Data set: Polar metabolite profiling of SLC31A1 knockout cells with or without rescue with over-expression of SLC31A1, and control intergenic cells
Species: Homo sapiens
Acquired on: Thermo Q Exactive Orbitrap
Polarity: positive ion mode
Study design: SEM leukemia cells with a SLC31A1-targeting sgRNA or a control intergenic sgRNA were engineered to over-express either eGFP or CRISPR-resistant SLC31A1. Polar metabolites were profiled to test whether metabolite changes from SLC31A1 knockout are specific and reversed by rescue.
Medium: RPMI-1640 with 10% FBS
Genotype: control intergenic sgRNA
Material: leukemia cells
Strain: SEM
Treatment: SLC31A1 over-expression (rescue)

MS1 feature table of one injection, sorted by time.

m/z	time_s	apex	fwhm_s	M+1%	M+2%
234.077	771	6.5e5	42	-	-
175.144	772	5.5e5	18	-	-
567.947	782	3.9e5	16	23	23
563.978	784	2.0e6	15	24	14
545.965	784	1.5e6	15	28	17
586.994	784	9.1e5	15	26	18
562.994	784	4.5e5	15	-	-
585.960	784	3.4e5	16	21	-
250.038	787	3.2e5	13	-	-
152.057	788	5.1e5	42	-	-
988.588	788	3.0e5	7	-	-
216.632	806	3.5e5	23	19	-
246.181	810	3.0e6	23	12	-
779.702	810	4.4e5	37	-	-
857.472	810	2.6e5	15	-	-
88.076	811	1.6e6	238	-	-
176.092	811	2.5e5	26	-	-
779.429	813	4.3e5	58	-	-
857.572	813	2.6e5	18	-	-
218.186	815	3.2e6	62	11	-
714.477	815	3.3e5	28	-	-
714.644	816	6.5e5	37	-	-
714.560	816	4.9e5	32	86	-
714.727	818	6.7e5	16	-	-
779.611	818	4.9e5	42	-	-
204.171	818	3.0e5	36	-	-
129.102	818	2.7e5	19	-	-
154.124	819	8.0e5	18	-	-
90.095	819	5.0e5	16	-	-
136.100	819	4.1e5	18	-	-
84.081	819	4.0e5	23	-	-
714.977	819	2.9e5	16	-	-
388.023	823	3.8e5	16	-	-
779.793	823	3.4e5	39	-	-
304.066	824	2.6e6	13	11	-
665.129	824	1.3e6	10	25	7
366.041	824	1.0e6	16	17	-
276.071	824	8.1e5	13	10	-
286.056	824	7.0e5	13	12	-
779.520	824	4.9e5	39	-	-
194.045	824	4.2e5	13	-	-
258.061	824	4.0e5	11	-	-
212.055	824	3.5e5	13	-	-
555.147	824	3.5e5	10	-	-
425.140	824	3.3e5	10	-	-
114.091	826	2.0e6	220	-	-
779.883	827	3.7e5	10	-	-
100.087	831	4.6e5	29	-	-
75.100	836	5.7e5	468	-	-
857.371	836	3.0e5	45	-	-
131.081	839	1.0e6	21	7	-
111.092	840	2.3e6	19	-	-
157.108	840	3.8e5	8	-	-
857.270	840	3.2e5	21	-	-
142.123	840	2.4e5	458	-	-
175.108	842	8.5e5	15	-	-
175.134	842	3.0e5	21	-	-
131.101	842	2.4e5	26	-	-
175.125	844	2.0e6	18	-	-
175.110	844	1.8e6	13	-	-
714.811	844	6.1e5	47	-	-
779.336	844	3.9e5	15	-	-
116.071	845	2.0e6	29	8	-
138.105	845	6.0e5	11	-	-
185.118	845	4.3e5	16	-	-
175.146	845	4.1e5	6	-	-
175.105	845	4.0e5	27	-	-
114.103	845	3.2e5	23	-	-
175.093	845	3.1e5	16	-	-
386.207	845	2.9e5	18	-	-
392.288	845	2.6e5	437	-	-
779.246	845	2.5e5	42	-	-
158.092	847	3.0e6	23	5	-
83.060	847	2.5e6	15	-	-
102.128	847	1.9e6	313	-	-
70.065	847	9.8e5	27	-	-
184.130	847	9.5e5	23	-	-
113.071	847	5.6e5	52	-	-
174.088	847	5.5e5	24	-	-
253.096	847	4.8e5	26	-	-
185.136	847	4.3e5	24	-	-
710.222	847	3.4e5	18	-	-
185.134	847	3.1e5	26	-	-
116.082	847	2.5e5	39	-	-
197.101	848	1.2e6	19	8	-
131.081	848	9.7e5	31	-	-
219.083	848	5.5e5	18	-	-
175.113	850	1.7e6	19	-	-
175.129	850	1.0e6	23	-	-
175.181	850	6.4e5	23	-	-
157.108	850	5.1e5	15	-	-
167.104	850	3.9e5	23	-	-
175.059	850	3.6e5	24	-	-
219.109	850	3.0e5	23	-	-
138.105	852	7.6e5	11	-	-
779.702	852	3.2e5	13	-	-
184.124	853	2.8e6	24	-	-
112.087	853	5.1e5	44	-	-
122.084	853	3.5e5	19	-	-
187.131	853	2.8e5	26	-	-
175.102	853	2.5e5	18	-	-
140.126	853	2.4e5	378	-	-
130.159	855	1.7e6	11	12	-
200.201	855	5.3e5	461	-	-
187.225	855	4.4e5	428	-	-
185.119	855	3.9e5	18	-	-
445.978	857	2.9e5	456	-	-
127.098	861	3.3e6	21	6	-
145.108	861	2.9e5	28	-	-
136.103	868	6.2e5	37	-	-
252.163	870	2.6e5	20	39	-
146.092	870	2.5e5	134	-	-
189.135	873	1.7e6	21	7	-
143.154	889	8.7e5	458	-	-
111.092	905	3.1e6	187	-	-
202.180	905	6.1e5	458	-	-
117.139	905	6.0e5	322	-	-
145.170	905	4.5e5	205	-	-
173.136	918	2.4e5	453	-	-
257.933	928	8.3e5	21	-	-
262.888	928	2.9e5	21	-	-
284.870	928	2.6e5	20	-	-
139.123	940	2.5e6	458	-	-
187.144	940	4.0e5	448	-	-
96.081	940	3.1e5	463	-	-
89.107	941	3.1e6	90	-	-
158.165	941	2.6e6	108	9	-
172.133	941	2.3e6	453	-	-
169.134	941	2.5e5	455	-	-
217.191	941	2.5e5	173	-	-
110.071	946	4.0e5	55	-	-
118.065	946	2.5e5	204	-	-
99.055	948	4.0e5	64	-	-
168.138	956	7.0e5	456	-	-
117.066	957	1.5e6	51	-	-
177.087	957	9.3e5	34	7	-
140.082	957	5.1e5	39	-	-
159.076	957	4.4e5	34	-	-
130.159	959	1.8e6	207	-	-
141.139	961	5.0e5	327	-	-
89.107	977	3.2e6	39	-	-
128.107	984	3.7e5	450	-	-
109.101	988	4.3e5	447	-	-
176.103	990	4.3e5	28	-	-
100.112	993	5.7e5	388	-	-
116.107	993	2.4e5	401	-	-
147.076	998	3.0e5	39	-	-
98.096	998	2.8e5	336	-	-
115.123	1000	2.1e6	394	8	-
144.138	1000	4.4e5	388	-	-
155.107	1002	4.1e5	456	-	-
184.181	1003	3.0e5	378	-	-
217.107	1008	2.5e5	396	-	-
129.139	1018	3.1e6	191	-	-
87.092	1018	3.0e6	264	-	-
152.047	1021	7.4e5	458	6	-
163.071	1021	2.8e5	28	-	-
374.904	1023	3.0e5	114	-	-
241.155	1023	2.7e5	192	-	-
83.060	1024	1.6e6	59	-	-
88.076	1028	1.7e6	202	-	-
75.055	1028	3.9e5	36	-	-
197.017	1028	2.5e5	178	-	-
143.040	1029	8.4e5	176	-	-
154.044	1029	2.4e5	449	-	-
105.066	1044	1.3e6	28	4	-
129.138	1047	3.3e6	87	-	-
147.168	1047	1.7e6	117	5	-
135.076	1047	1.1e6	24	-	-
165.087	1049	8.9e5	31	-	-
250.177	1055	3.9e5	29	-	-
250.051	1055	2.9e5	8	-	-
194.115	1057	1.3e6	26	13	-
180.964	1057	4.4e5	43	-	-
186.944	1057	3.0e5	21	-	-
140.971	1059	4.5e5	19	-	-
130.958	1060	2.4e6	8	-	-
128.942	1062	3.5e5	11	-	-
292.908	1062	2.4e5	14	-	-
286.928	1063	2.9e5	18	-	-
212.033	1065	2.2e6	25	-	-
274.898	1065	1.1e6	25	-	-
166.975	1065	6.3e5	29	-	-
140.959	1065	5.7e5	27	-	-
440.943	1065	4.5e5	22	-	-
209.942	1065	3.9e5	27	-	-
168.953	1065	3.7e5	14	-	-
252.025	1065	3.6e5	25	-	-
616.815	1065	3.4e5	24	-	-
210.943	1065	3.3e5	25	-	-
727.821	1065	3.3e5	19	-	-
256.059	1065	2.8e5	21	-	-
447.850	1067	2.3e6	25	-	-
128.947	1067	1.7e6	11	-	-
128.992	1067	1.2e6	29	-	-
780.803	1067	8.1e5	19	-	-
128.963	1067	7.7e5	22	-	-
805.761	1067	6.1e5	22	-	-
128.937	1067	6.1e5	27	-	-
603.820	1067	6.0e5	16	-	-
921.713	1067	4.3e5	19	-	-
700.798	1067	4.1e5	22	-	-
342.897	1067	3.8e5	24	-	-
355.899	1067	3.4e5	27	-	-
752.278	1067	3.2e5	6	-	-
84.081	1067	2.5e5	29	-	-
866.726	1068	2.1e6	22	-	-
910.723	1068	1.3e6	21	-	-
711.757	1068	1.2e6	21	-	-
464.859	1068	1.2e6	25	-	-
448.850	1068	1.1e6	25	-	-
234.908	1068	9.8e5	21	-	-
169.980	1068	9.1e5	30	-	-
128.945	1068	8.6e5	13	-	-
645.811	1068	8.0e5	21	-	-
817.721	1068	7.5e5	19	-	-
421.870	1068	7.5e5	24	-	-
302.905	1068	7.4e5	27	-	-
128.942	1068	6.7e5	13	-	-
128.970	1068	6.4e5	14	-	-
846.749	1068	5.5e5	19	-	-
408.870	1068	4.7e5	21	-	-
422.871	1068	4.7e5	22	-	-
929.761	1068	4.2e5	14	-	-
320.904	1068	3.9e5	27	-	-
128.940	1068	3.5e5	17	-	-
140.068	1068	3.4e5	29	-	-
550.837	1068	3.3e5	16	-	-
868.733	1068	3.3e5	17	-	-
261.121	1068	3.2e5	35	-	-
606.294	1068	3.0e5	22	-	-
235.014	1068	2.5e5	29	-	-
77.643	1068	2.4e5	21	-	-
526.883	1070	2.9e6	25	-	-
760.794	1070	2.7e6	22	13	-
738.812	1070	2.4e6	24	16	-
906.777	1070	2.2e6	24	-	-
716.830	1070	2.1e6	25	14	-
105.042	1070	1.1e6	27	-	-
274.926	1070	1.1e6	29	-	-
833.786	1070	1.1e6	14	-	-
234.930	1070	9.8e5	8	-	-
274.935	1070	8.9e5	30	-	-
762.767	1070	8.9e5	16	-	-
837.729	1070	8.7e5	19	-	-
694.848	1070	7.9e5	10	-	-
707.812	1070	7.6e5	16	-	-
142.967	1070	7.4e5	27	-	-
242.284	1070	5.1e5	22	-	-
104.008	1070	4.9e5	27	-	-
292.876	1070	4.8e5	29	-	-
834.287	1070	4.0e5	16	-	-
696.821	1070	3.8e5	24	-	-
209.972	1070	3.6e5	25	-	-
519.839	1070	3.3e5	16	-	-
972.721	1070	3.0e5	21	-	-
332.869	1070	2.9e5	27	-	-
463.873	1070	2.8e5	21	-	-
867.259	1070	2.7e5	13	-	-
77.642	1070	2.6e5	21	-	-
792.297	1070	2.6e5	19	-	-
89.417	1070	2.5e5	17	-	-
80.084	1070	2.5e5	13	-	-
822.794	1071	2.5e6	19	-	-
548.865	1071	2.5e6	27	-	-
976.668	1071	1.4e6	17	-	-
884.795	1071	1.3e6	17	-	-
718.803	1071	1.1e6	16	-	-
824.768	1071	1.1e6	16	-	-
866.762	1071	1.0e6	19	-	-
795.739	1071	9.6e5	13	-	-
740.785	1071	9.5e5	21	-	-
541.820	1071	9.4e5	22	-	-
802.785	1071	8.6e5	22	-	-
886.766	1071	8.5e5	17	-	-
844.724	1071	8.2e5	22	-	-
908.748	1071	7.5e5	19	-	-
610.866	1071	7.4e5	25	-	-
773.758	1071	6.9e5	17	-	-
426.868	1071	6.2e5	22	-	-
634.820	1071	5.8e5	11	-	-
509.850	1071	5.4e5	22	-	-
917.766	1071	5.2e5	16	-	-
959.757	1071	4.6e5	19	-	-
655.832	1071	4.3e5	24	60	-
168.938	1071	3.7e5	19	-	-
689.775	1071	3.7e5	27	-	-
423.880	1071	3.6e5	22	-	-
778.830	1071	3.5e5	25	-	-
398.841	1071	3.4e5	24	-	-
857.740	1071	2.9e5	17	-	-
838.231	1071	2.7e5	17	-	-
84.970	1071	2.7e5	21	-	-
825.267	1071	2.6e5	19	-	-
80.085	1071	2.6e5	22	-	-
633.851	1071	2.6e5	22	-	-
741.287	1071	2.4e5	13	-	-
954.686	1073	3.3e6	22	9	-
234.077	1073	2.8e6	35	-	-
932.704	1073	2.4e6	21	-	-
526.832	1073	2.2e6	24	-	-
870.703	1073	2.0e6	22	-	-
928.759	1073	1.9e6	22	-	-
848.721	1073	1.7e6	19	18	-
605.793	1073	1.5e6	19	-	-
813.776	1073	1.5e6	17	18	-
248.931	1073	1.5e6	27	-	-
771.785	1073	1.5e6	14	-	-
822.743	1073	1.5e6	22	-	-
656.802	1073	1.4e6	16	-	-
274.894	1073	1.3e6	25	-	-
667.793	1073	1.2e6	17	-	-
625.788	1073	1.2e6	16	-	-
815.749	1073	1.2e6	16	-	-
835.758	1073	1.1e6	19	-	-
709.784	1073	1.0e6	16	-	-
793.767	1073	1.0e6	22	-	-
678.770	1073	1.0e6	19	-	-
950.740	1073	1.0e6	21	-	-
855.767	1073	9.4e5	17	-	-
687.802	1073	9.0e5	19	-	-
791.793	1073	8.8e5	21	-	-
583.811	1073	8.4e5	19	-	-
102.974	1073	8.3e5	16	-	-
897.759	1073	7.1e5	21	-	-
939.750	1073	6.9e5	13	-	-
340.860	1073	6.8e5	25	-	-
784.740	1073	6.8e5	10	-	-
561.829	1073	6.4e5	16	-	-
504.850	1073	6.2e5	19	-	-
623.830	1073	6.0e5	17	-	-
317.916	1073	6.0e5	25	-	-
73.197	1073	5.8e5	21	-	-
572.806	1073	5.4e5	19	-	-
665.820	1073	5.3e5	14	-	-
919.740	1073	5.3e5	16	-	-
888.709	1073	5.2e5	19	-	-
864.785	1073	5.1e5	19	-	-
941.722	1073	4.8e5	13	-	-
519.824	1073	4.7e5	16	-	-
357.908	1073	4.7e5	24	-	-
581.838	1073	4.5e5	13	-	-
901.703	1073	4.4e5	22	-	-
806.730	1073	4.4e5	17	-	-
70.754	1073	4.2e5	21	-	-
73.195	1073	4.1e5	22	-	-
647.784	1073	4.0e5	14	-	-
106.989	1073	3.7e5	29	-	-
413.266	1073	3.4e5	27	-	-
994.704	1073	3.4e5	14	-	-
319.895	1073	3.3e5	30	-	-
202.933	1073	3.3e5	25	-	-
805.258	1073	3.1e5	11	-	-
510.851	1073	3.0e5	25	-	-
816.250	1073	2.9e5	14	-	-
84.969	1073	2.9e5	21	-	-
77.640	1073	2.9e5	22	-	-
77.639	1073	2.7e5	21	-	-
84.964	1073	2.6e5	22	-	-
70.753	1073	2.5e5	25	-	-
844.776	1075	1.9e6	21	-	-
800.812	1075	1.4e6	25	-	-
128.961	1075	1.0e6	27	-	-
751.775	1075	9.7e5	19	-	-
990.759	1075	9.4e5	21	-	-
729.793	1075	7.8e5	21	-	-
292.921	1075	6.0e5	25	-	-
722.780	1075	5.2e5	10	-	-
890.711	1075	4.6e5	13	-	-
943.692	1075	4.4e5	16	-	-
769.812	1075	4.0e5	24	-	-
899.729	1075	3.3e5	21	-	-
514.834	1075	3.2e5	24	-	-
806.763	1075	2.4e5	17	-	-
632.847	1076	2.9e6	25	-	-
403.886	1076	8.6e5	24	-	-
875.776	1076	7.1e5	14	-	-
404.887	1076	5.2e5	27	-	-
499.828	1076	5.0e5	19	-	-
811.803	1076	4.6e5	22	-	-
358.918	1076	4.4e5	29	-	-
106.971	1076	4.3e5	30	-	-
853.794	1076	4.1e5	16	-	-
823.795	1076	4.1e5	8	-	-
907.779	1076	3.9e5	14	-	-
527.887	1076	3.7e5	24	-	-
731.764	1076	3.4e5	13	-	-
948.766	1076	3.1e5	17	-	-
612.839	1076	3.1e5	8	-	-
274.789	1076	2.7e5	25	-	-
128.975	1076	2.5e5	14	-	-
380.900	1078	2.8e6	29	-	-
236.922	1078	2.4e6	29	-	-
212.936	1078	2.2e6	30	-	-
234.929	1078	1.0e6	11	-	-
888.741	1078	8.7e5	17	67	-
425.868	1078	7.9e5	25	-	-
319.903	1078	7.6e5	27	-	-
749.802	1078	7.3e5	25	-	-
968.777	1078	6.7e5	22	-	-
